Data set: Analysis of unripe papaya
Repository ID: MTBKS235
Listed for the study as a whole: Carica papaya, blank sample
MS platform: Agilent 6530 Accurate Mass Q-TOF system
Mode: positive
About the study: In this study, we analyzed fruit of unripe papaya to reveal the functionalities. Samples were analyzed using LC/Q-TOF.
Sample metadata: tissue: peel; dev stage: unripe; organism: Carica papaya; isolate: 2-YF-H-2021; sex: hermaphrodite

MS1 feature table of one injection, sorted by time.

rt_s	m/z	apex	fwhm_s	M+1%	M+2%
1249	107.071	1.2e3	5	-	-
1249	223.062	1.3e3	7	-	-
1256	924.015	3.0e3	21	-	-
1256	128.952	1.4e3	43	-	-
1256	88.932	1.2e3	11	-	-
1256	182.976	1.3e3	2	-	-
1259	96.961	1.2e3	19	-	-
1260	238.182	1.5e3	2	-	-
1260	184.114	1.5e3	9	-	-
1263	109.944	1.3e3	24	-	-
1264	495.376	1.6e3	4	-	-
1266	184.115	1.3e3	6	-	-
1267	342.263	2.6e3	4	-	-
1268	121.139	2.1e3	15	-	-
1268	223.064	1.2e3	5	-	-
1268	182.980	1.7e3	7	-	-
1270	184.117	1.8e3	4	-	-
1271	238.181	1.5e3	3	-	-
1273	171.148	1.8e3	10	-	-
1274	238.182	1.4e3	4	-	-
1274	182.981	1.5e3	1	-	-
1275	694.140	1.1e3	20	-	-
1275	109.944	1.1e3	2	-	-
1277	184.116	1.3e3	5	-	-
1277	128.952	1.3e3	16	-	-
1278	223.064	1.3e3	8	-	-
1281	175.975	1.3e3	10	-	-
1282	124.963	1.3e3	21	-	-
1285	157.999	1.4e3	2	-	-
1288	223.064	1.5e3	9	-	-
1289	182.977	1.5e3	4	-	-
1289	96.961	1.2e3	10	-	-
1290	223.063	1.3e3	6	-	-
1292	98.964	1.3e3	6	-	-
1292	157.997	1.4e3	2	-	-
1292	103.956	1.2e3	20	-	-
1293	77.502	1.1e3	4	-	-
1293	238.179	1.4e3	4	-	-
1293	694.139	1.4e3	20	-	-
1294	140.951	2.1e3	2	-	-
1295	182.981	1.5e3	9	-	-
1297	223.064	1.4e3	7	-	-
1299	128.951	1.3e3	16	-	-
1303	128.951	1.2e3	7	-	-
1303	111.984	1.5e3	17	-	-
1303	109.944	1.2e3	13	-	-
1306	223.065	1.3e3	5	-	-
1307	109.944	1.3e3	7	-	-
1308	182.981	1.7e3	10	-	-
1309	924.014	2.5e3	21	-	-
1310	238.179	1.5e3	4	-	-
1311	124.963	1.2e3	15	-	-
1311	103.955	1.1e3	18	-	-
1312	223.063	1.4e3	6	-	-
1313	77.501	1.2e3	5	-	-
1314	140.954	2.5e3	26	-	-
1314	131.930	1.5e3	23	-	-
1314	128.952	1.3e3	31	-	-
1318	238.181	1.6e3	35	-	-
1319	158.001	1.9e3	15	-	-
1320	182.980	1.4e3	3	-	-
1321	223.065	1.4e3	5	-	-
1321	70.958	1.2e3	2	-	-
1326	140.954	2.0e3	23	-	-
1326	103.956	1.2e3	7	-	-
1326	131.930	1.3e3	15	-	-
1328	121.138	2.0e3	21	-	-
1328	265.202	1.9e3	6	-	-
1329	109.944	1.3e3	27	-	-
1332	223.062	1.3e3	4	-	-
1333	113.963	1.8e3	42	-	-
1333	238.180	1.5e3	6	-	-
1334	96.961	1.2e3	16	-	-
1335	189.205	1.5e3	2	-	-
1337	924.014	2.8e3	21	-	-
1337	238.181	1.4e3	2	-	-
1338	111.044	2.2e3	11	-	-
1338	223.064	1.5e3	13	-	-
1338	115.076	1.5e3	10	-	-
1339	175.096	2.7e3	8	-	-
1339	157.999	1.3e3	4	-	-
1340	128.950	1.1e3	2	-	-
1341	175.097	2.3e3	3	-	-
1341	96.962	1.2e3	6	-	-
1342	158.001	1.4e3	21	-	-
1342	131.930	1.4e3	9	-	-
1343	59.052	1.2e3	3	-	-
1343	163.073	1.2e3	3	-	-
1346	238.180	1.6e3	5	-	-
1347	101.071	1.3e3	3	-	-
1348	217.108	1.2e3	5	-	-
1349	140.954	2.2e3	71	-	-
1349	238.179	1.2e3	2	-	-
1351	128.950	1.2e3	2	-	-
1352	128.953	1.2e3	6	-	-
1352	123.045	1.5e3	8	-	-
1354	217.105	1.3e3	2	-	-
1354	87.925	1.3e3	62	-	-
1355	223.064	1.7e3	17	-	-
1355	238.181	1.5e3	7	-	-
1357	101.071	1.2e3	8	-	-
1359	121.139	2.4e3	21	-	-
1360	128.952	1.2e3	15	-	-
1361	247.247	1.7e3	5	-	-
1363	109.944	1.3e3	32	-	-
1363	223.064	2.0e3	23	-	-
1365	113.963	1.8e3	3	-	-
1366	140.955	1.4e3	2	-	-
1367	96.962	1.2e3	17	-	-
1367	158.000	1.3e3	6	-	-
1368	238.178	1.2e3	5	-	-
1368	694.141	1.3e3	18	-	-
1368	182.982	1.6e3	3	-	-
1369	101.070	1.3e3	11	-	-
1371	217.108	1.3e3	13	-	-
1375	238.181	1.2e3	8	-	-
1378	101.070	1.2e3	6	-	-
1379	109.944	1.3e3	5	-	-
1379	238.179	1.2e3	4	-	-
1381	113.963	1.3e3	14	-	-
1381	158.000	1.2e3	14	-	-
1381	217.107	1.3e3	12	-	-
1381	124.964	1.3e3	4	-	-
1383	245.191	1.2e3	4	-	-
1384	96.961	1.2e3	5	-	-
1385	182.978	1.6e3	6	-	-
1385	101.070	1.2e3	6	-	-
1387	924.014	2.6e3	16	-	-
1388	59.052	1.4e3	3	-	-
1389	101.071	1.4e3	8	-	-
1389	217.108	1.2e3	5	-	-
1389	182.981	1.6e3	3	-	-
1393	239.128	1.2e3	6	-	-
1394	182.975	1.4e3	2	-	-
1395	121.138	2.2e3	21	-	-
1396	239.127	1.4e3	9	-	-
1397	124.964	1.4e3	4	-	-
1398	87.925	1.2e3	4	-	-
1399	111.984	1.2e3	32	-	-
1401	261.109	1.3e3	5	-	-
1404	182.980	1.6e3	11	-	-
1407	113.963	1.4e3	24	-	-
1407	87.925	1.4e3	4	-	-
1408	214.180	1.8e3	13	-	-
1409	239.130	1.3e3	4	-	-
1411	87.925	1.2e3	1	-	-
1411	232.190	1.2e3	4	-	-
1411	124.963	1.2e3	21	-	-
1416	140.955	1.6e3	4	-	-
1417	223.063	2.2e3	29	-	-
1417	111.984	1.3e3	12	-	-
1418	115.111	2.1e3	6	-	-
1419	59.051	3.0e3	6	-	-
1420	223.062	1.7e3	1	-	-
1420	77.502	1.2e3	3	-	-
1422	59.052	1.6e3	3	-	-
1423	101.072	1.2e3	2	-	-
1423	239.128	2.5e3	10	-	-
1424	77.501	1.4e3	3	-	-
1425	223.065	1.6e3	3	-	-
1426	101.071	1.6e3	16	-	-
1426	924.014	2.5e3	21	-	-
1428	115.075	1.4e3	2	-	-
1429	223.063	1.8e3	6	-	-
1431	221.138	1.6e3	5	-	-
1432	299.183	1.4e3	3	-	-
1432	115.077	2.4e3	7	-	-
1434	101.069	1.2e3	1	-	-
1434	128.952	1.5e3	25	-	-
1435	238.180	1.2e3	2	-	-
1435	239.127	2.1e3	7	-	-
1435	182.981	1.8e3	5	-	-
1435	113.963	1.4e3	38	-	-
1436	101.071	1.8e3	1	-	-
1436	163.038	2.8e3	7	-	-
1437	140.955	1.7e3	13	-	-
1437	239.130	2.0e3	1	-	-
1437	101.072	1.6e3	8	-	-
1438	223.063	2.1e3	10	-	-
1438	111.984	1.2e3	18	-	-
1440	131.930	1.8e3	33	-	-
1440	59.052	1.2e3	1	-	-
1441	182.976	1.4e3	4	-	-
1441	140.953	1.7e3	3	-	-
1443	59.053	1.3e3	4	-	-
1445	291.179	2.3e3	5	-	-
1445	101.069	1.4e3	1	-	-
1446	217.107	2.0e3	42	-	-
1446	313.162	1.8e3	4	-	-
1447	140.955	1.7e3	13	-	-
1447	182.979	1.5e3	5	-	-
1447	59.051	1.2e3	2	-	-
1449	101.071	1.5e3	2	-	-
1449	98.963	1.2e3	8	-	-
1449	182.978	1.4e3	6	-	-
1451	77.039	1.5e3	12	-	-
1451	277.083	1.5e3	10	-	-
1452	284.182	1.3e3	4	-	-
1454	182.976	1.3e3	3	-	-
1454	223.060	1.8e3	2	-	-
1455	87.925	1.4e3	48	-	-
1459	164.077	1.6e3	2	-	-
1461	140.954	1.5e3	7	-	-
1463	217.108	1.8e3	2	-	-
1464	182.981	1.5e3	3	-	-
1464	329.020	1.4e3	2	-	-
1464	142.963	1.2e3	2	-	-
1464	140.957	1.4e3	3	-	-
1465	329.024	1.4e3	6	-	-
1465	270.172	1.4e3	5	-	-
1466	123.044	1.8e3	7	-	-
1466	256.154	1.3e3	5	-	-
1467	140.955	1.7e3	13	-	-
1467	182.976	1.6e3	8	-	-
1467	113.963	1.2e3	11	-	-
1467	217.107	2.1e3	19	-	-
1467	270.169	1.4e3	4	-	-
1470	182.980	1.5e3	1	-	-
1472	694.141	1.3e3	21	-	-
1474	227.127	2.2e3	6	-	-
1474	252.159	1.3e3	4	-	-
1475	199.180	1.4e3	3	-	-
1476	109.943	1.2e3	7	-	-
1476	182.978	1.3e3	2	-	-
1477	101.072	1.9e3	55	-	-
1478	217.109	1.6e3	2	-	-
1480	182.981	1.8e3	4	-	-
1480	274.272	1.2e3	7	-	-
1482	229.198	1.5e3	4	-	-
1482	182.975	1.3e3	3	-	-
1482	223.064	2.4e3	52	-	-
1483	163.131	1.8e3	2	-	-
1486	924.015	2.2e3	21	-	-
1487	205.143	1.9e3	9	-	-
1487	140.955	1.6e3	10	-	-
1488	240.134	1.2e3	3	-	-
1490	140.957	1.5e3	9	-	-
1491	98.963	1.2e3	7	-	-
1491	182.978	2.0e3	11	-	-
1491	193.156	1.5e3	10	-	-
1494	182.979	1.4e3	2	-	-
1494	109.944	1.2e3	33	-	-
1494	250.178	3.0e3	17	-	-
1494	211.168	1.1e3	14	-	-
1496	223.064	2.1e3	2	-	-
1496	408.306	1.2e3	3	-	-
1497	113.963	1.4e3	51	-	-
1498	140.958	1.3e3	2	-	-
1498	140.954	1.6e3	3	-	-
1498	193.152	1.3e3	7	-	-
1499	276.280	1.4e3	2	-	-
1501	223.066	1.5e3	2	-	-
1503	59.053	1.4e3	9	-	-
1505	223.063	2.4e3	30	-	-
1505	140.956	1.5e3	10	-	-
1505	121.139	2.2e3	13	-	-
1506	924.014	2.5e3	21	-	-
1506	163.130	2.5e3	44	-	-
1506	205.143	1.2e3	10	-	-
1507	237.112	2.0e3	5	-	-
1507	182.979	1.7e3	4	-	-
1509	59.056	1.2e3	3	-	-
1511	140.954	1.7e3	3	-	-
1513	87.925	1.5e3	46	-	-
1513	290.268	2.4e3	4	-	-
1514	121.139	2.6e3	7	-	-
1516	140.956	1.5e3	7	-	-
1517	181.121	1.5e3	5	-	-
1518	182.977	1.6e3	2	-	-
1518	103.955	1.1e3	2	-	-
1519	59.052	1.5e3	4	-	-
1519	694.141	1.2e3	6	-	-
1520	140.953	1.4e3	3	-	-
1523	182.980	1.6e3	14	-	-
1524	140.959	1.2e3	2	-	-
1525	59.056	1.3e3	6	-	-
1525	140.955	1.4e3	1	-	-
1527	59.055	1.3e3	14	-	-
1527	131.930	1.5e3	8	-	-
1529	254.139	1.7e3	6	-	-
1530	259.094	2.2e3	5	-	-
1530	124.964	1.2e3	10	-	-
1531	238.115	1.3e3	5	-	-
1532	228.194	1.9e3	1	-	-
1533	249.204	1.6e3	6	-	-
1533	163.130	2.0e3	21	-	-
1533	140.956	1.2e3	9	-	-
1535	272.258	1.4e3	4	-	-
1535	101.072	2.1e3	46	-	-
1536	924.015	2.3e3	21	-	-
1537	219.185	1.3e3	3	-	-
1538	140.957	1.3e3	6	-	-
1538	101.070	1.9e3	2	-	-
1538	694.141	1.2e3	14	-	-
1540	113.963	1.2e3	10	-	-
1542	182.981	1.5e3	2	-	-
1543	924.015	2.0e3	11	-	-
1544	182.975	1.3e3	2	-	-
1546	228.195	2.2e3	17	-	-
1546	109.944	1.3e3	31	-	-
1547	182.976	1.7e3	6	-	-
1547	59.055	1.2e3	3	-	-
1549	288.289	2.0e3	5	-	-
1551	408.306	1.4e3	2	-	-
1553	140.955	1.3e3	9	-	-
1554	158.080	1.2e3	3	-	-
1555	182.979	1.4e3	3	-	-
1556	101.072	2.4e3	15	-	-
1557	113.962	1.3e3	6	-	-
1558	924.013	2.0e3	8	-	-
1559	694.140	1.2e3	20	-	-
1561	182.980	1.5e3	4	-	-
1561	140.954	1.3e3	2	-	-
1564	182.974	1.4e3	4	-	-
1564	182.979	1.4e3	5	-	-
1565	59.053	1.3e3	4	-	-
1567	59.056	1.4e3	13	-	-
1568	163.131	1.8e3	26	-	-
1570	924.015	2.2e3	21	-	-
1571	131.930	1.5e3	53	-	-
1572	87.925	1.3e3	26	-	-
1572	425.135	1.5e3	4	-	-
1572	418.224	1.5e3	3	-	-
1573	409.161	2.3e3	4	-	-
1573	418.221	1.3e3	4	-	-
1575	105.070	1.6e3	5	-	-
1575	694.140	1.4e3	8	-	-
1575	408.307	1.2e3	10	-	-
1577	130.159	1.3e3	51	-	-
1577	214.253	1.4e3	6	-	-
1580	158.153	1.2e3	10	-	-
1581	163.132	1.5e3	6	-	-
1582	59.057	1.2e3	4	-	-
1583	172.168	2.1e3	5	-	-
1583	182.979	1.6e3	17	-	-
1584	158.081	1.2e3	21	-	-
1585	228.192	1.5e3	3	-	-
1586	924.018	2.1e3	3	-	-
1587	140.956	1.4e3	5	-	-
1588	924.014	2.4e3	17	-	-
1588	59.055	1.2e3	9	-	-
1589	98.964	1.2e3	4	-	-
1591	228.196	1.8e3	17	-	-
1592	121.139	3.0e3	21	-	-
1595	163.131	2.0e3	17	-	-
1597	182.978	1.5e3	4	-	-
1598	158.153	1.5e3	14	-	-
1600	274.273	1.2e3	5	-	-
1601	158.081	1.2e3	6	-	-
1602	694.139	1.3e3	16	-	-
1604	158.153	1.3e3	14	-	-
1604	87.925	1.2e3	12	-	-
1606	265.104	2.0e3	7	-	-
1607	182.981	1.2e3	2	-	-
1609	163.130	1.9e3	5	-	-
1609	130.158	1.2e3	7	-	-
1609	59.057	1.5e3	20	-	-
1609	694.140	1.4e3	20	-	-
1610	330.263	2.6e3	5	-	-
1610	182.973	1.2e3	1	-	-
1612	103.957	1.1e3	2	-	-
1612	228.195	1.8e3	25	-	-
1614	140.955	1.2e3	2	-	-
1615	158.079	1.2e3	5	-	-
1617	182.980	1.3e3	2	-	-
1618	130.158	1.3e3	17	-	-
1619	182.971	1.2e3	3	-	-
1619	140.958	1.2e3	6	-	-
1620	131.930	1.2e3	4	-	-
1623	59.056	1.4e3	8	-	-
1623	223.095	2.3e3	5	-	-
1624	182.976	1.6e3	3	-	-
1625	408.307	1.1e3	14	-	-
1627	223.091	1.4e3	2	-	-
1632	228.196	1.4e3	21	-	-
1632	182.977	1.4e3	6	-	-
1635	303.308	1.8e3	2	-	-
1636	182.976	1.5e3	2	-	-
1636	239.130	2.5e3	3	-	-
1637	158.079	1.3e3	8	-	-
1637	158.968	2.6e3	14	-	-
1638	131.929	1.5e3	18	-	-
1638	131.931	1.3e3	4	-	-
1638	251.001	1.2e3	7	-	-
1638	331.003	1.9e3	7	-	-
1639	98.981	1.7e3	6	-	-
1641	331.000	1.7e3	1	-	-
1641	182.978	1.4e3	3	-	-
1641	230.245	1.2e3	3	-	-
1642	130.158	1.2e3	13	-	-
1643	59.057	1.5e3	17	-	-
1643	163.131	1.7e3	57	-	-
1643	274.272	1.2e3	2	-	-
1644	182.975	1.3e3	1	-	-
1645	182.977	1.1e3	2	-	-
1647	113.963	1.3e3	19	-	-
1647	230.248	1.5e3	7	-	-
1647	694.140	1.4e3	20	-	-
1647	185.107	1.3e3	3	-	-
1648	217.142	1.7e3	6	-	-
